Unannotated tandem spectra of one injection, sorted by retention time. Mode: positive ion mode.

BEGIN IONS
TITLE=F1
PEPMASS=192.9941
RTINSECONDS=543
55.937 39
72.939 51
91.053 84
95.014 100
105.072 22
147.043 39
159.011 22
174.987 79
175.035 60
175.092 23
END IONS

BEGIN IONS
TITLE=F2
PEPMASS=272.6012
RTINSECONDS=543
56.969 44
70.067 80
84.047 36
121.991 44
159.009 100
170.048 54
181.094 41
187.002 30
247.038 75
253.083 40
END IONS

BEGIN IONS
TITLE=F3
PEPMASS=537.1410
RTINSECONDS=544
159.012 60
177.021 19
187.005 8
205.015 40
281.046 11
325.073 17
335.044 4
353.069 56
371.081 100
504.119 8
END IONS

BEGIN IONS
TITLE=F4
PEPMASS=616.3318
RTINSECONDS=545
70.068 25
86.095 15
132.101 67
181.096 78
209.092 70
245.107 15
340.186 100
362.171 21
377.190 11
378.130 24
END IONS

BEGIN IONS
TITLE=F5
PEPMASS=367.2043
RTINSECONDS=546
70.069 46
103.062 42
120.080 93
173.131 69
174.127 73
268.138 45
281.023 100
303.197 64
349.134 60
349.185 94
END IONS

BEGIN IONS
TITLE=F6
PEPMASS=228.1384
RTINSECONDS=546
69.039 3
70.031 12
86.095 12
110.080 4
154.068 5
155.060 10
177.069 5
182.085 8
184.103 19
228.141 100
END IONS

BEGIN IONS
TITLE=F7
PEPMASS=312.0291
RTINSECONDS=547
72.937 29
154.089 47
174.983 25
176.002 20
178.983 23
192.993 100
209.102 22
236.014 26
267.166 19
294.110 32
END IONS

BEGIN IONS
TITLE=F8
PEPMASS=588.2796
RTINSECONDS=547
86.102 5
173.091 2
227.074 4
231.078 7
260.055 5
327.128 5
332.048 11
418.236 12
570.149 16
588.287 100
END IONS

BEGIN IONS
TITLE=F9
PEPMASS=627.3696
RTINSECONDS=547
130.085 35
187.102 34
243.170 40
258.134 43
271.162 80
370.236 52
370.256 28
399.184 17
441.265 100
609.303 41
END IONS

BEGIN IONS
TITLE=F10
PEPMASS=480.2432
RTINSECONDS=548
70.066 84
144.101 75
181.090 51
181.101 51
191.079 43
209.093 54
209.099 45
254.154 55
255.130 100
337.152 52
END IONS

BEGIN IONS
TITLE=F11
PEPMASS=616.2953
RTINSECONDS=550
70.068 7
86.098 10
132.103 50
181.094 48
199.141 9
209.091 50
322.180 6
340.136 9
340.186 100
616.291 7
END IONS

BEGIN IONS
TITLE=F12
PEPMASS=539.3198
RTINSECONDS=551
129.137 4
147.044 7
191.069 13
204.101 3
247.145 4
248.126 9
319.197 7
375.247 6
393.289 7
539.319 100
END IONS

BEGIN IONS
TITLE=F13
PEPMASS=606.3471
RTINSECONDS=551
72.082 17
171.148 57
185.168 8
199.145 71
213.159 21
231.163 3
231.176 7
312.225 10
330.236 100
606.343 3
END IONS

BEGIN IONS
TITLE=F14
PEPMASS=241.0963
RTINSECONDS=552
115.056 15
127.054 20
140.046 16
153.061 8
154.064 46
167.072 9
181.074 95
195.089 70
223.085 100
241.097 31
END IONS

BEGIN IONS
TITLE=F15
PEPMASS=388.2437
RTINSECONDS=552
73.049 6
98.094 6
130.086 10
144.100 100
217.156 6
243.173 19
250.970 9
263.089 6
266.999 12
355.069 14
END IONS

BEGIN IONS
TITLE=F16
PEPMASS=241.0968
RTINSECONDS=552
115.056 16
127.055 25
128.050 10
140.049 23
154.065 65
167.059 10
179.060 12
181.075 100
195.089 61
223.083 99
END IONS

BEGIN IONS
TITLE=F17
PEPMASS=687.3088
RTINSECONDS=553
172.107 9
257.130 9
258.107 12
283.138 29
315.135 8
411.211 6
412.179 12
429.210 100
541.234 15
669.288 10
END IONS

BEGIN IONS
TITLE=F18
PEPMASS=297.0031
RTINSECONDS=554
73.047 12
137.058 41
176.961 14
179.005 14
191.001 26
205.014 13
207.030 18
248.989 64
265.022 30
281.047 100
END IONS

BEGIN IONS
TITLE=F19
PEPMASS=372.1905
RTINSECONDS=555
73.048 58
120.078 40
221.127 57
235.112 59
250.964 65
251.966 85
266.024 41
266.998 47
267.997 100
356.074 75
END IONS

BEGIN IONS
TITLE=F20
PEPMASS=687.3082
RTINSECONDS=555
147.077 8
172.102 12
257.119 10
283.140 39
412.173 13
412.190 12
429.206 100
430.207 8
541.255 11
687.317 60
END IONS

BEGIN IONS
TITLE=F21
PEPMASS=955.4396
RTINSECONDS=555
268.134 3
332.153 3
530.235 13
530.263 5
675.316 3
693.273 4
693.317 12
693.347 3
711.338 11
955.434 100
END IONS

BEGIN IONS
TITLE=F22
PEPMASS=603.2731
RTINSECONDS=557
70.067 8
120.081 9
130.049 5
147.075 15
227.101 9
244.128 100
360.152 3
391.198 6
585.275 4
603.273 15
END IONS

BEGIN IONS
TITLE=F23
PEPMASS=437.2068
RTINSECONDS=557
70.067 26
84.048 5
116.072 6
130.085 8
197.123 7
213.123 100
239.138 4
391.161 3
419.209 6
437.213 6
END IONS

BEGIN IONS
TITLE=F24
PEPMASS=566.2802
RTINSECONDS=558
203.100 98
213.123 43
296.054 41
350.083 42
380.079 53
428.106 52
482.119 100
500.125 63
530.136 39
548.142 93
END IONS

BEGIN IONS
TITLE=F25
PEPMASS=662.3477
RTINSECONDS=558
70.065 13
213.124 48
227.117 15
244.123 26
244.137 20
341.166 21
341.187 100
403.156 15
450.247 21
454.267 34
END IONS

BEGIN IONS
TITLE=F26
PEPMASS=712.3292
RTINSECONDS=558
136.076 20
226.119 37
324.161 23
341.188 28
389.175 28
486.226 41
504.239 21
597.242 33
597.268 88
712.319 100
END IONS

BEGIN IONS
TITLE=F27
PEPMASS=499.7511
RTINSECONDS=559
70.065 41
70.073 20
84.047 22
120.088 18
136.073 10
235.115 100
237.116 50
342.762 15
494.273 36
499.754 36
END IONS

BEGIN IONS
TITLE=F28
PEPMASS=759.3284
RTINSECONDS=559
226.119 29
240.095 11
258.112 14
355.166 23
484.194 19
484.218 18
501.231 88
613.234 12
613.265 13
759.325 100
END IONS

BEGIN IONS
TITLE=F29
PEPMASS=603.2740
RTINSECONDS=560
70.066 6
120.080 8
130.050 4
147.074 12
177.046 3
226.116 5
227.106 4
244.129 100
314.153 2
391.194 2
END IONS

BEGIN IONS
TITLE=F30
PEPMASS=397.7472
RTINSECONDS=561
70.069 59
130.052 26
147.077 48
185.101 30
197.133 20
227.103 25
239.148 94
244.127 100
256.173 51
310.221 29
END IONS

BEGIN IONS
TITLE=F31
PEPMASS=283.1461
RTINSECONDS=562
130.039 10
133.032 6
151.121 41
175.054 7
182.078 6
201.055 7
208.126 5
219.063 10
239.135 7
283.145 100
END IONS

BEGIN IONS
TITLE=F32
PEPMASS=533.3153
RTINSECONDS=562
55.060 16
57.035 40
73.066 45
147.101 100
149.083 22
203.122 23
221.137 81
367.216 42
372.181 23
515.262 37
END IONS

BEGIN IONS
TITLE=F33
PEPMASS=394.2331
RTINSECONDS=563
86.098 22
91.056 8
119.050 7
136.075 100
235.146 5
249.156 50
277.154 10
279.129 7
281.149 21
394.230 6
END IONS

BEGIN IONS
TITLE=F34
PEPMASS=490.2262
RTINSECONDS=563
234.085 8
262.079 7
263.133 4
264.145 7
280.089 11
347.159 8
347.172 13
375.165 6
393.181 18
490.224 100
END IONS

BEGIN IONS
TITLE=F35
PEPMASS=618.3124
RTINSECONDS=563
70.067 8
136.077 7
183.149 6
211.141 8
245.112 42
261.121 4
374.208 13
408.177 12
505.226 5
618.309 100
END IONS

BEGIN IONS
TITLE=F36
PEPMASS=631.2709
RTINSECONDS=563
70.067 8
120.080 7
130.051 3
147.075 17
227.101 8
244.129 100
388.144 2
391.199 13
485.204 2
631.272 37
END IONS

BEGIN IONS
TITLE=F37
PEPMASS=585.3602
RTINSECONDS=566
70.066 8
127.086 6
169.133 9
185.163 9
213.153 6
215.135 66
272.156 27
327.193 6
373.202 33
585.353 100
END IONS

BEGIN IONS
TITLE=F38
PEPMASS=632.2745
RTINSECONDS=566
70.067 7
130.048 7
147.076 16
226.118 6
227.103 8
244.129 100
245.132 52
570.295 5
614.285 9
632.277 54
END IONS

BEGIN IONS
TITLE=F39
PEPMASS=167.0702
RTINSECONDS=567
71.952 20
84.960 100
91.060 13
110.035 5
121.073 14
END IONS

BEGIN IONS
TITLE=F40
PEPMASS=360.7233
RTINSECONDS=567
70.067 59
86.099 85
110.069 58
156.075 100
176.073 24
199.179 88
201.095 28
217.130 54
249.097 35
267.101 21
END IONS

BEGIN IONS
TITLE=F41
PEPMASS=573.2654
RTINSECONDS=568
70.068 8
120.080 8
130.049 8
147.075 14
155.079 3
227.101 6
244.129 100
391.182 3
391.203 5
573.264 19
END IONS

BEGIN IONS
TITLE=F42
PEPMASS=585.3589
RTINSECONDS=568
70.067 8
155.082 10
185.164 12
213.160 8
215.137 66
272.156 22
371.233 7
373.205 33
567.334 7
585.355 100
END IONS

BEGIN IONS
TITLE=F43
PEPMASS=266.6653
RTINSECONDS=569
70.066 100
86.098 28
120.080 15
138.065 13
183.145 18
194.125 24
211.147 37
253.166 54
254.162 13
255.143 12
END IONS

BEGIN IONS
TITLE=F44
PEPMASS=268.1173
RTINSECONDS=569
53.046 5
69.040 12
70.067 87
147.064 18
148.070 36
166.043 29
166.056 72
222.115 100
END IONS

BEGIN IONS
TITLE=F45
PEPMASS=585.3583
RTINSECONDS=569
70.067 7
127.088 7
155.084 8
185.162 16
215.141 53
272.161 19
327.189 7
373.209 38
567.344 9
585.356 100
END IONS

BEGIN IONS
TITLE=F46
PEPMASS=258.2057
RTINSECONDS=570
55.056 4
67.057 6
70.068 9
79.057 4
81.070 11
95.084 6
110.054 4
222.186 44
240.196 100
258.204 73
END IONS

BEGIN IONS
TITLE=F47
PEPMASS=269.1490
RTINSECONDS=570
65.041 3
67.044 9
80.051 5
82.067 57
86.098 3
110.061 100
125.072 4
138.055 39
197.089 5
223.137 4
END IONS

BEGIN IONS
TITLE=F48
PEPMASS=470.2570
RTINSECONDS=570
84.047 40
86.098 56
129.064 64
167.086 17
231.172 20
240.099 100
242.118 14
325.191 38
327.197 18
355.193 26
END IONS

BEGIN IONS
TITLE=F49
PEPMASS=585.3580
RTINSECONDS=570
70.065 12
127.088 16
155.077 18
185.164 21
215.138 100
272.153 16
341.178 25
355.184 15
355.202 16
373.206 52
END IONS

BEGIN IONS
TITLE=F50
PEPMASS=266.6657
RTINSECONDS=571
70.068 100
86.099 13
112.089 16
120.081 16
138.066 13
185.098 15
194.113 10
253.168 59
254.171 13
263.143 29
END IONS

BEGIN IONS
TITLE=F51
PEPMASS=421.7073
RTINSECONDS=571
70.067 89
120.083 17
209.096 17
226.114 23
226.127 15
233.127 23
245.112 100
354.170 50
364.154 15
382.171 17
END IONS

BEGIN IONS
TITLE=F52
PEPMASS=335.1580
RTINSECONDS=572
70.067 4
138.051 6
139.038 5
192.103 11
220.092 4
238.104 66
242.077 5
243.088 14
263.122 6
335.158 100
END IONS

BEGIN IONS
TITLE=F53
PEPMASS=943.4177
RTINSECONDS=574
244.129 9
355.161 5
391.201 5
466.186 8
535.214 9
682.257 8
682.290 16
700.297 16
704.380 6
943.417 100
END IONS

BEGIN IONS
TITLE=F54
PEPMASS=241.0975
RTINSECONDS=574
69.072 11
129.064 14
138.089 19
154.066 37
155.073 28
166.067 30
167.073 93
168.078 84
179.063 12
195.090 100
END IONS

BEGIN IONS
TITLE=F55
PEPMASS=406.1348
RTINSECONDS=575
84.046 6
121.029 100
136.083 15
139.043 6
162.104 7
165.048 11
182.085 14
197.126 20
213.075 83
388.149 17
END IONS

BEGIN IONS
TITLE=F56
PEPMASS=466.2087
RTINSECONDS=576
149.062 46
161.064 100
167.072 60
180.082 27
203.069 84
209.078 45
221.078 71
233.075 40
244.121 28
466.213 52
END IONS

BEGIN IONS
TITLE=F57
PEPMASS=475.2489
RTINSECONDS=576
70.069 56
110.073 35
120.080 31
226.119 31
235.149 39
263.144 41
316.149 36
364.142 29
375.185 30
425.708 100
END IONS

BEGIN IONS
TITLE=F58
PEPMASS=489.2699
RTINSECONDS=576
70.068 20
183.147 13
211.138 3
213.123 3
215.093 3
259.076 2
279.089 3
279.133 100
374.180 3
471.188 3
END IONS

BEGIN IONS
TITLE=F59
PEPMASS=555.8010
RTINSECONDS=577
70.067 23
86.095 24
156.075 28
185.162 100
213.160 99
239.116 31
312.226 55
364.673 53
383.265 39
555.798 58
END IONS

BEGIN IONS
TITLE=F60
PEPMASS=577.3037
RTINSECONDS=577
70.069 4
86.097 5
136.079 6
203.096 7
245.105 5
261.117 4
299.178 8
462.234 16
462.254 6
577.309 100
END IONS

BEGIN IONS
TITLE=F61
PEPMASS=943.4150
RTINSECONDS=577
244.127 14
535.211 11
553.228 7
682.266 6
682.292 13
699.313 8
700.282 16
704.313 5
797.312 7
943.427 100
END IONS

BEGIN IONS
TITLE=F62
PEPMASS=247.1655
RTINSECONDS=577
60.048 34
69.072 14
86.098 100
87.055 5
128.107 11
155.115 7
157.059 3
160.134 39
173.128 51
247.166 9
END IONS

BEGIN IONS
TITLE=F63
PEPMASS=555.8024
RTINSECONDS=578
86.099 30
110.073 24
185.163 89
213.160 100
226.116 38
239.119 36
295.139 35
312.232 61
364.674 53
555.803 42
END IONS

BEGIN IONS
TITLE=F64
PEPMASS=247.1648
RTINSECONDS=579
60.047 33
69.073 14
70.030 3
86.098 100
87.056 8
128.107 13
155.118 3
160.131 36
173.128 53
247.163 7
END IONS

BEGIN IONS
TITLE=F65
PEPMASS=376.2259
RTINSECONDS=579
69.072 11
86.098 100
120.081 2
133.029 4
150.055 8
169.134 3
199.177 81
227.171 25
263.136 16
358.162 2
END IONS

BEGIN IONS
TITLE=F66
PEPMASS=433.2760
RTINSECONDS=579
70.069 4
72.080 1
140.069 2
172.069 4
195.028 5
213.044 4
259.082 6
267.169 1
278.072 3
433.276 100
END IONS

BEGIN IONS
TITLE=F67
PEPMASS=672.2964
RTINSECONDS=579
144.080 7
155.084 6
171.094 15
245.114 26
327.155 6
346.159 12
428.183 17
474.253 9
654.271 14
672.299 100
END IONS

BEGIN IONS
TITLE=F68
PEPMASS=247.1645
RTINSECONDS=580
57.073 3
58.070 3
60.046 32
69.073 15
86.099 100
87.055 3
128.104 11
133.075 3
160.133 43
173.129 68
END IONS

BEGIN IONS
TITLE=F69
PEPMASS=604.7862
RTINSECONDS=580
70.068 13
147.076 16
209.091 16
227.107 13
244.130 100
337.157 28
465.214 19
469.240 16
593.268 49
593.305 12
END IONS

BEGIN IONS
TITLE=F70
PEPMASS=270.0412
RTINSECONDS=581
56.945 10
82.957 13
91.052 10
136.968 12
140.005 14
154.976 11
185.024 9
193.000 9
211.006 100
229.017 27
END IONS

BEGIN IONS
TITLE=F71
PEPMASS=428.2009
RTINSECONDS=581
70.067 4
84.047 5
86.098 7
126.093 17
154.086 82
220.138 7
249.162 8
267.169 100
295.160 7
428.196 10
END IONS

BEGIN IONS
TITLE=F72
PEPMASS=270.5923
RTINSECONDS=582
56.968 30
70.067 72
84.045 40
121.992 87
139.999 56
193.001 35
211.008 100
212.005 44
229.015 59
248.084 34
END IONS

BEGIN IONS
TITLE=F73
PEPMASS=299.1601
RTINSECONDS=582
112.078 28
140.018 32
140.071 48
150.052 27
154.066 30
205.007 26
250.976 38
250.989 24
281.052 40
283.041 100
END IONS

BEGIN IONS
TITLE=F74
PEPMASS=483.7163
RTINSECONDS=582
70.067 25
110.067 18
120.082 79
140.071 21
147.081 47
160.076 22
209.094 25
235.113 100
364.170 75
418.115 36
END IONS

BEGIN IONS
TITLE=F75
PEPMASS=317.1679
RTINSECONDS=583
60.047 22
86.098 34
99.044 53
140.072 32
145.077 77
150.055 25
158.084 27
168.063 20
172.090 85
271.156 100
END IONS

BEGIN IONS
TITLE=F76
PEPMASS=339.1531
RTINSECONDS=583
74.060 7
103.051 8
120.080 17
166.089 11
208.052 11
226.068 98
293.151 17
297.114 7
321.134 7
339.150 100
END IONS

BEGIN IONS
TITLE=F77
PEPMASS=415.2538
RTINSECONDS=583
70.067 17
72.082 17
86.098 24
116.072 26
159.112 31
173.127 100
187.113 13
201.121 49
215.139 91
300.195 19
END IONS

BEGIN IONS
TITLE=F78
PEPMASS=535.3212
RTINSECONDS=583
70.069 33
169.132 97
177.053 17
197.127 100
226.114 48
310.214 85
339.202 33
339.218 15
340.150 13
412.074 14
END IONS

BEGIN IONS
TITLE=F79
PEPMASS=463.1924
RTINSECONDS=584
70.067 35
86.098 32
181.102 19
195.081 20
205.081 100
226.106 42
231.113 64
249.076 33
268.107 46
463.186 38
END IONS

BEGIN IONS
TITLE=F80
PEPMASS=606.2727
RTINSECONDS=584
265.146 3
334.182 4
335.149 10
340.131 3
477.221 3
477.243 3
561.244 12
588.246 7
588.330 6
606.273 100
END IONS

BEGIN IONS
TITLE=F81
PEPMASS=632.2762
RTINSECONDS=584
87.097 5
213.131 100
226.110 17
263.144 19
354.153 11
374.174 88
486.244 13
496.184 76
623.772 43
END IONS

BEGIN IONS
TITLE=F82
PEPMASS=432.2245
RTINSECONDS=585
145.076 31
172.086 8
172.092 14
229.113 13
239.173 9
257.104 17
273.138 59
319.135 23
388.203 13
432.225 100
END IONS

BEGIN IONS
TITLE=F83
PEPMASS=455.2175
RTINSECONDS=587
70.068 25
84.045 15
120.078 9
129.064 47
167.079 27
213.126 16
225.114 12
368.044 16
368.152 16
455.223 100
END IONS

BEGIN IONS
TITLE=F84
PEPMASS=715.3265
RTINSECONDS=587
70.067 3
209.088 3
217.135 9
227.104 6
245.113 32
471.186 5
471.225 21
697.304 5
713.043 4
715.316 100
END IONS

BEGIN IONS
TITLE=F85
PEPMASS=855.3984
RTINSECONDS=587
147.074 5
226.118 19
244.127 47
387.175 6
469.244 45
501.243 8
612.257 15
612.283 18
616.293 6
855.395 100
END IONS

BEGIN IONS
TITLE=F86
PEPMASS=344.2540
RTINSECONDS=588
69.073 11
70.072 4
86.098 100
199.181 76
200.080 3
227.171 16
231.169 24
326.147 3
326.234 3
327.084 5
END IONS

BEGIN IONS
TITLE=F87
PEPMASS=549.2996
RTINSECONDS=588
278.182 4
324.188 4
406.240 11
407.219 7
435.218 3
452.242 23
514.269 2
521.294 2
532.279 2
549.295 100
END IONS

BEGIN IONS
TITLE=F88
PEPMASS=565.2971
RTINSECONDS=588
183.149 62
213.122 64
325.066 58
337.151 97
379.079 88
450.227 100
481.101 70
511.121 61
547.148 81
565.300 82
END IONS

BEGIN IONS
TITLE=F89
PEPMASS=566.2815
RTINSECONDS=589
70.067 16
213.124 15
227.101 7
245.112 100
358.198 25
379.078 7
380.077 11
392.099 7
423.228 7
566.273 45
END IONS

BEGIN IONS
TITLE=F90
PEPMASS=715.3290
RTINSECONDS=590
70.066 4
199.104 4
227.106 6
245.114 18
245.131 6
459.233 8
471.215 20
697.197 4
697.283 4
715.329 100
END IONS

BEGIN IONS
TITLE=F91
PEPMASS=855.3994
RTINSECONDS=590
226.118 22
244.130 41
373.187 4
387.162 5
452.209 4
467.742 6
469.241 52
501.238 7
612.278 26
855.390 100
END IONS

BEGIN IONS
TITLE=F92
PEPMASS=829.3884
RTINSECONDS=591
226.118 12
456.210 10
473.236 22
474.235 17
582.264 11
682.316 7
683.328 21
811.342 8
811.385 20
829.391 100
END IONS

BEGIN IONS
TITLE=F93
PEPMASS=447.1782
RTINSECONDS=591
70.066 15
116.067 16
120.080 20
213.122 100
315.126 16
397.117 15
416.149 28
424.674 30
438.663 27
447.177 45
END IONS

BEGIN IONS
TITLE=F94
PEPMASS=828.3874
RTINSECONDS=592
226.117 15
327.167 11
455.220 13
473.234 63
581.278 12
620.302 20
664.308 10
682.313 45
810.370 37
828.385 100
END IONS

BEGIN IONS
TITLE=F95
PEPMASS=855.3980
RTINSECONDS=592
226.120 26
244.128 61
373.182 8
387.161 13
452.223 11
469.244 57
501.253 10
612.274 27
616.312 10
855.401 100
END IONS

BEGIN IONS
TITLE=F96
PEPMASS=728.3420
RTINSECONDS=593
147.076 9
217.133 19
218.139 11
244.129 100
245.130 46
337.152 8
457.231 7
488.255 16
489.251 36
728.341 86
END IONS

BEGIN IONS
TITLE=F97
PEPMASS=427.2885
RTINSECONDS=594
70.067 29
86.097 16
162.104 9
215.138 100
218.105 10
284.159 9
296.122 18
312.131 9
381.143 10
427.289 15
END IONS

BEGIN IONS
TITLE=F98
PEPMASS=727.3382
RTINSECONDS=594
70.067 5
147.076 10
217.133 22
240.098 6
244.128 100
337.151 10
456.221 9
484.219 9
488.245 45
727.336 59
END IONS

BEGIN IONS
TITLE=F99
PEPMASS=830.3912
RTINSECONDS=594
279.129 23
456.242 19
475.221 21
491.137 23
491.234 21
812.341 28
812.372 28
812.396 35
813.426 33
830.389 100
END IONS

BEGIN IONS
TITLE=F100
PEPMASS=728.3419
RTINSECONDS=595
217.133 16
218.135 13
244.128 100
245.132 33
456.233 10
484.208 8
485.219 11
488.257 15
489.255 35
728.342 86
END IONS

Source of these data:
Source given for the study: vinegar
MS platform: Agilent 5977B,  TripleTOF5600
Material: commercial vinegar
Title: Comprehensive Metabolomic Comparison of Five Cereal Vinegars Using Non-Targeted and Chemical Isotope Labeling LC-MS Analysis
